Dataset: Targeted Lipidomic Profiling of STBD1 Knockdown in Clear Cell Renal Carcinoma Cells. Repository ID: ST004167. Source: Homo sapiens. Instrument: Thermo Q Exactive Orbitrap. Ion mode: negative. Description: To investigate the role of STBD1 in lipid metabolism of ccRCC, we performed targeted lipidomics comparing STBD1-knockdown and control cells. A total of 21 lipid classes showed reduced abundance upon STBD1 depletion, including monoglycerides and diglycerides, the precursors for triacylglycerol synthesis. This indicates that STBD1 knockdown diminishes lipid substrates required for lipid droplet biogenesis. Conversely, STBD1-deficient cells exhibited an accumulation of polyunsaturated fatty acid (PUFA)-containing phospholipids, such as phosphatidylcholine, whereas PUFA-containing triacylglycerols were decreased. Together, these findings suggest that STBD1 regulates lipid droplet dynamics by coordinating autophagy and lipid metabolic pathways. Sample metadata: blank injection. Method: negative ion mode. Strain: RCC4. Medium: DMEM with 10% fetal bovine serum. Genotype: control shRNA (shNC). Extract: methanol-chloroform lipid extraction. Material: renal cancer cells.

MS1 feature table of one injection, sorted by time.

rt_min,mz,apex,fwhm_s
10.71,848.5950,5.4e4,15
10.71,1062.5865,4.7e4,16
10.71,1098.5396,4.4e4,18
10.71,1053.5580,3.4e4,13
10.71,738.5449,3.1e4,6
10.71,207.1386,2.5e4,15
10.71,1234.5137,2.4e4,11
10.71,1014.5742,2.3e4,15
10.71,373.2233,2.2e4,57
10.71,1120.5363,2.2e4,13
10.71,1265.9825,2.1e4,80
10.71,499.3646,1.8e4,145
10.71,1082.5593,1.8e4,10
10.71,1048.5274,1.8e4,10
10.71,377.2730,1.7e4,69
10.71,1188.5238,1.6e4,10
10.71,866.5910,1.3e4,19
10.71,273.8816,1.2e4,18
10.71,394.8915,1.1e4,16
10.74,1162.5161,4.5e4,16
10.74,866.6500,3.9e4,10
10.74,335.8912,3.6e4,19
10.74,285.9086,2.3e4,16
10.74,1298.4877,1.6e4,15
10.74,500.8531,1.4e4,21
10.74,1224.4882,1.4e4,11
10.74,1303.5047,1.3e4,8
10.77,802.5742,1.1e5,8
10.77,678.5292,8.5e4,7
10.77,646.4604,6.6e4,8
10.77,647.4649,4.9e4,8
10.77,1241.5368,2.9e4,16
10.77,888.5736,2.9e4,8
10.77,1198.5604,1.8e4,11
10.77,254.9168,1.4e4,10
10.77,757.5586,1.4e4,8
10.77,398.8864,1.1e4,11
10.80,1095.5309,2.8e4,16
10.80,396.8912,2.5e4,28
10.80,572.8517,2.1e4,8
